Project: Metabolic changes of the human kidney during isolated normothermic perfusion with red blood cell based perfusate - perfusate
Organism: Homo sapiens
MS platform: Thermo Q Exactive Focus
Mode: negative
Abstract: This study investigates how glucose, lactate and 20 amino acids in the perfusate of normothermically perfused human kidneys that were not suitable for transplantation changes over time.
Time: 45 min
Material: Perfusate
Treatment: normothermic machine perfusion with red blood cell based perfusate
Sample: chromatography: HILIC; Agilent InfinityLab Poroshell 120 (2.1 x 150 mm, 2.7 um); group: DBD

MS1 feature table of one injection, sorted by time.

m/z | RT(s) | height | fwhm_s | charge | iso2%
306.251 | 89 | 2.3e5 | 6 | - | -
226.181 | 89 | 2.0e5 | 5 | - | -
559.472 | 89 | 1.4e5 | 3 | - | -
567.534 | 89 | 1.2e5 | 3 | - | -
349.204 | 89 | 1.2e5 | 3 | - | -
449.312 | 89 | 1.1e5 | 4 | - | -
411.384 | 89 | 1.0e5 | 5 | - | -
323.019 | 89 | 9.8e4 | 4 | - | -
239.023 | 89 | 9.5e4 | 14 | - | -
357.937 | 89 | 8.7e4 | 5 | - | -
161.072 | 89 | 8.3e4 | 14 | - | -
180.078 | 89 | 7.4e4 | 27 | - | -
155.071 | 89 | 7.3e4 | 10 | - | -
218.876 | 89 | 7.3e4 | 5 | - | -
344.244 | 89 | 6.6e4 | 4 | - | -
198.954 | 89 | 5.4e4 | 5 | - | -
317.053 | 89 | 1.7e5 | 3 | - | -
245.894 | 89 | 1.5e5 | 1 | - | -
355.158 | 89 | 1.5e5 | 2 | - | -
495.299 | 89 | 1.4e5 | 2 | - | -
242.038 | 89 | 1.2e5 | 6 | - | -
380.032 | 89 | 1.2e5 | 4 | - | -
533.456 | 89 | 1.2e5 | 2 | - | -
373.063 | 89 | 1.1e5 | 6 | - | -
216.880 | 89 | 1.1e5 | 29 | - | -
568.334 | 89 | 1.1e5 | 4 | - | -
585.486 | 89 | 1.0e5 | 4 | - | -
507.030 | 89 | 8.8e4 | 5 | - | -
224.032 | 89 | 6.5e4 | 2 | - | -
509.457 | 89 | 2.0e5 | 2 | - | -
509.605 | 90 | 2.4e5 | 2 | - | -
538.642 | 90 | 2.3e5 | 1 | - | -
249.186 | 90 | 2.1e5 | 2 | - | -
534.611 | 90 | 2.0e5 | 1 | - | -
251.202 | 90 | 2.0e5 | 2 | - | -
349.352 | 90 | 1.7e5 | 2 | - | -
239.202 | 90 | 1.7e5 | 3 | - | -
508.596 | 90 | 1.6e5 | 1 | - | -
420.418 | 90 | 1.5e5 | 2 | - | -
173.072 | 90 | 1.3e5 | 22 | - | -
219.077 | 90 | 1.3e5 | 12 | - | -
542.318 | 90 | 1.1e5 | 2 | - | -
182.046 | 90 | 1.0e5 | 5 | - | -
185.082 | 90 | 9.2e4 | 14 | - | -
270.399 | 90 | 7.7e4 | 2 | - | -
275.202 | 90 | 7.7e4 | 2 | - | -
238.343 | 90 | 3.3e5 | 2 | - | -
215.082 | 90 | 3.0e5 | 6 | - | -
301.005 | 90 | 2.4e5 | 4 | - | -
329.152 | 90 | 2.3e5 | 2 | - | -
313.238 | 90 | 2.2e5 | 3 | - | -
447.133 | 90 | 2.2e5 | 2 | - | -
295.227 | 90 | 2.1e5 | 2 | - | -
287.222 | 90 | 1.6e5 | 2 | - | -
226.007 | 90 | 1.5e5 | 5 | - | -
425.363 | 90 | 1.5e5 | 2 | - | -
299.369 | 90 | 1.4e5 | 2 | - | -
575.468 | 90 | 1.4e5 | 2 | - | -
365.267 | 90 | 1.4e5 | 5 | - | -
167.107 | 90 | 1.3e5 | 2 | - | -
145.051 | 90 | 1.3e5 | 2 | - | -
250.342 | 90 | 1.2e5 | 1 | - | -
591.462 | 90 | 1.2e5 | 2 | - | -
211.134 | 90 | 1.1e5 | 8 | - | -
312.379 | 90 | 1.1e5 | 2 | - | -
197.129 | 90 | 9.8e4 | 2 | - | -
137.024 | 90 | 8.1e4 | 5 | - | -
331.149 | 90 | 7.9e4 | 1 | - | -
249.113 | 90 | 3.1e5 | 2 | - | -
241.119 | 90 | 3.1e5 | 2 | - | -
539.431 | 90 | 3.0e5 | 2 | - | -
445.332 | 90 | 3.0e5 | 2 | - | -
241.181 | 90 | 2.9e5 | 2 | - | -
378.191 | 90 | 2.8e5 | 1 | - | -
220.146 | 90 | 2.8e5 | 1 | - | -
244.137 | 90 | 2.7e5 | 2 | - | -
215.165 | 90 | 2.6e5 | 2 | - | -
447.348 | 90 | 2.6e5 | 1 | - | -
243.196 | 90 | 2.6e5 | 2 | - | -
239.165 | 90 | 2.6e5 | 2 | - | -
328.133 | 90 | 2.6e5 | 2 | - | -
311.222 | 90 | 2.6e5 | 2 | - | -
191.082 | 90 | 2.5e5 | 2 | - | -
248.080 | 90 | 2.3e5 | 2 | - | -
537.415 | 90 | 2.2e5 | 2 | - | -
197.154 | 90 | 2.0e5 | 2 | - | -
465.359 | 90 | 2.0e5 | 2 | - | -
222.315 | 90 | 1.8e5 | 2 | - | -
495.405 | 90 | 1.7e5 | 2 | - | -
302.984 | 90 | 1.6e5 | 2 | - | -
183.139 | 90 | 1.6e5 | 2 | - | -
221.082 | 90 | 1.6e5 | 4 | - | -
449.363 | 90 | 1.6e5 | 2 | - | -
493.389 | 90 | 1.4e5 | 2 | - | -
217.098 | 90 | 1.3e5 | 2 | - | -
517.389 | 90 | 1.3e5 | 2 | - | -
169.087 | 90 | 1.3e5 | 12 | - | -
249.162 | 90 | 1.3e5 | 2 | - | -
439.343 | 90 | 1.1e5 | 2 | - | -
143.071 | 90 | 1.1e5 | 6 | - | -
247.170 | 90 | 1.0e5 | 1 | - | -
229.144 | 90 | 1.0e5 | 2 | - | -
183.102 | 90 | 1.0e5 | 3 | - | -
548.180 | 90 | 1.0e5 | 2 | - | -
177.067 | 90 | 9.7e4 | 6 | - | -
155.107 | 90 | 9.5e4 | 2 | - | -
491.374 | 90 | 9.2e4 | 2 | - | -
317.113 | 90 | 9.1e4 | 2 | - | -
370.060 | 90 | 9.0e4 | 13 | - | -
343.212 | 90 | 8.9e4 | 2 | - | -
258.153 | 90 | 8.9e4 | 2 | - | -
244.100 | 90 | 8.5e4 | 6 | - | -
217.144 | 90 | 8.4e4 | 4 | - | -
437.327 | 90 | 8.2e4 | 2 | - | -
489.358 | 90 | 8.0e4 | 2 | - | -
184.080 | 90 | 7.7e4 | 1 | - | -
179.107 | 90 | 7.5e4 | 3 | - | -
211.097 | 90 | 7.1e4 | 3 | - | -
74.033 | 90 | 6.8e4 | 6 | - | -
389.136 | 90 | 6.5e4 | 4 | - | -
150.056 | 91 | 1.2e5 | 19 | - | -
182.009 | 91 | 9.3e4 | 19 | - | -
231.117 | 91 | 8.1e4 | 2 | - | -
96.976 | 91 | 7.6e4 | 7 | - | -
239.066 | 91 | 2.6e5 | 6 | - | -
147.066 | 91 | 7.6e4 | 14 | - | -
167.057 | 91 | 5.6e4 | 14 | - | -
233.039 | 91 | 4.5e4 | 3 | - | -
125.900 | 92 | 9.7e4 | 4 | - | -
287.082 | 92 | 1.1e5 | 9 | - | -
336.327 | 92 | 7.8e4 | 5 | - | -
308.060 | 92 | 7.5e4 | 8 | - | -
243.036 | 92 | 5.5e4 | 3 | - | -
206.929 | 92 | 4.9e4 | 5 | - | -
258.100 | 92 | 4.7e4 | 11 | - | -
380.032 | 92 | 4.7e4 | 4 | - | -
136.040 | 92 | 4.0e4 | 7 | - | -
255.055 | 92 | 3.9e4 | 2 | - | -
295.264 | 92 | 3.7e4 | 2 | - | -
167.020 | 93 | 3.0e5 | 6 | - | -
138.019 | 93 | 1.7e5 | 21 | - | -
288.074 | 93 | 1.1e5 | 15 | - | -
417.159 | 93 | 1.1e5 | 4 | - | -
173.118 | 93 | 9.6e4 | 5 | - | -
355.166 | 93 | 6.8e4 | 4 | - | -
243.077 | 93 | 6.2e4 | 5 | - | -
259.137 | 93 | 5.2e4 | 9 | - | -
159.076 | 93 | 4.7e4 | 6 | - | -
211.046 | 93 | 4.3e4 | 5 | - | -
123.012 | 93 | 4.3e4 | 11 | - | -
123.022 | 93 | 4.2e4 | 15 | - | -
168.019 | 93 | 3.6e4 | 2 | - | -
185.118 | 93 | 3.4e5 | 5 | - | -
268.166 | 93 | 1.7e5 | 5 | - | -
185.045 | 93 | 6.5e4 | 15 | - | -
183.004 | 93 | 6.2e4 | 10 | - | -
225.111 | 93 | 5.7e4 | 4 | - | -
178.051 | 93 | 5.3e4 | 13 | - | -
199.061 | 93 | 4.0e4 | 13 | - | -
166.983 | 93 | 2.8e5 | 88 | - | -
108.996 | 93 | 2.6e5 | 19 | - | -
331.162 | 93 | 1.5e5 | 13 | - | -
319.212 | 93 | 8.7e4 | 2 | - | -
122.033 | 93 | 8.3e4 | 18 | - | -
183.015 | 93 | 5.1e4 | 4 | - | -
118.005 | 93 | 5.0e4 | 22 | - | -
98.972 | 93 | 4.4e4 | 10 | - | -
261.026 | 93 | 3.9e4 | 13 | - | -
154.947 | 93 | 3.8e4 | 5 | - | -
239.033 | 93 | 3.5e4 | 5 | - | -
153.992 | 93 | 3.4e4 | 24 | - | -
133.050 | 94 | 3.2e5 | 17 | - | -
127.897 | 94 | 4.6e4 | 15 | - | -
116.071 | 94 | 4.0e4 | 18 | - | -
163.008 | 94 | 3.8e4 | 22 | - | -
179.918 | 94 | 3.5e4 | 10 | - | -
123.902 | 95 | 3.2e5 | 18 | - | -
113.022 | 95 | 1.3e5 | 16 | - | -
147.946 | 95 | 7.1e4 | 12 | - | -
117.056 | 95 | 6.0e4 | 19 | - | -
169.025 | 95 | 4.7e4 | 5 | - | -
159.869 | 95 | 4.2e4 | 14 | - | -
114.020 | 95 | 4.1e4 | 15 | - | -
156.991 | 95 | 2.4e5 | 23 | - | -
157.872 | 95 | 1.7e5 | 13 | - | -
103.040 | 95 | 1.7e5 | 20 | - | -
368.081 | 95 | 1.3e5 | 15 | - | -
125.900 | 95 | 1.0e5 | 5 | - | -
428.103 | 95 | 8.0e4 | 13 | - | -
186.077 | 95 | 7.6e4 | 14 | - | -
181.009 | 95 | 7.6e4 | 14 | - | -
304.078 | 95 | 5.9e4 | 5 | - | -
173.009 | 95 | 5.6e4 | 12 | - | -
348.104 | 95 | 5.1e4 | 12 | - | -
145.098 | 95 | 4.3e4 | 10 | - | -
214.047 | 95 | 4.3e4 | 6 | - | -
232.979 | 95 | 3.9e4 | 12 | - | -
119.070 | 95 | 3.4e4 | 24 | - | -
155.874 | 95 | 3.0e5 | 15 | - | -
183.934 | 95 | 1.2e5 | 17 | - | -
